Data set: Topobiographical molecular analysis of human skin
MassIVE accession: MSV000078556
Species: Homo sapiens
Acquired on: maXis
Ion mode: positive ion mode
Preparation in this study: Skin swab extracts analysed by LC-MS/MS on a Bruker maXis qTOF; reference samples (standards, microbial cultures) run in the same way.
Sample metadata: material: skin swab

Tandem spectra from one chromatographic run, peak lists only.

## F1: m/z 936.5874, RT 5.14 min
115.052/10 117.068/9 183.101/9 268.265/9 282.274/40 283.284/11 290.245/10 300.286/11 318.299/100 467.169/9 557.309/11 720.291/9 781.419/9 823.481/10

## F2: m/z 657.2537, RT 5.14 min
119.083/28 128.061/48 139.073/28 167.084/30 203.015/36 241.072/28 257.068/99 275.078/69 318.302/100 327.180/29 446.299/30 477.287/29 605.364/38 655.298/37

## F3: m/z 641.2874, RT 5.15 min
111.046/34 129.054/27 163.074/35 329.137/34 337.232/34 365.133/27 383.206/27 434.181/57 437.198/31 441.204/38 603.331/35 605.324/30 607.309/26 639.301/100

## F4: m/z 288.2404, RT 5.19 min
105.033/4 106.085/100 107.086/10 119.081/5 133.063/4 201.115/5 214.079/5 227.199/61 228.152/5 228.201/11 270.238/12 270.280/7 271.239/8 274.122/5

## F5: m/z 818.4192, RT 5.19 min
201.110/25 202.114/5 401.214/50 402.218/13 417.186/6 418.242/38 419.245/10 423.197/100 424.200/8

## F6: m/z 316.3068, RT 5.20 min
105.032/32 106.084/25 149.058/100 150.061/14 151.069/7 177.087/41 178.094/14 193.085/11 227.129/7 229.089/22 263.109/7 263.229/7 265.122/7 314.280/7

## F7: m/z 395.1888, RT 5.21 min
105.032/18 123.043/4 177.090/100 178.092/10 201.110/15 273.168/12 377.195/5

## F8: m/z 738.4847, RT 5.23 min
278.282/8 288.265/5 306.277/6 308.293/24 309.294/7 326.302/15 344.315/100 345.317/23 346.321/4

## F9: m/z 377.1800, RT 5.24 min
105.032/47 106.035/6 111.043/6 123.042/5 177.090/100 178.092/9 183.100/11 191.179/7 201.111/11 255.158/8

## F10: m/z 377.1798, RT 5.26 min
105.032/73 107.067/13 111.044/21 119.083/11 135.114/12 151.094/11 157.119/12 177.090/100 178.095/34 191.178/11 192.180/15 254.214/11 357.229/10 358.230/11

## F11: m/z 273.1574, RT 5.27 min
99.043/21 101.058/31 111.043/79 127.111/21 129.052/100 130.059/19 139.009/24 147.112/19 183.102/35 201.110/95 202.115/21 235.090/25 257.161/20 257.245/63

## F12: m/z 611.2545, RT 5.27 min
105.031/27 177.089/46 226.095/9 257.063/13 275.079/13 345.109/12 361.096/12 403.136/16 414.179/100 414.681/55 415.178/23 416.179/14 416.676/12 417.187/13
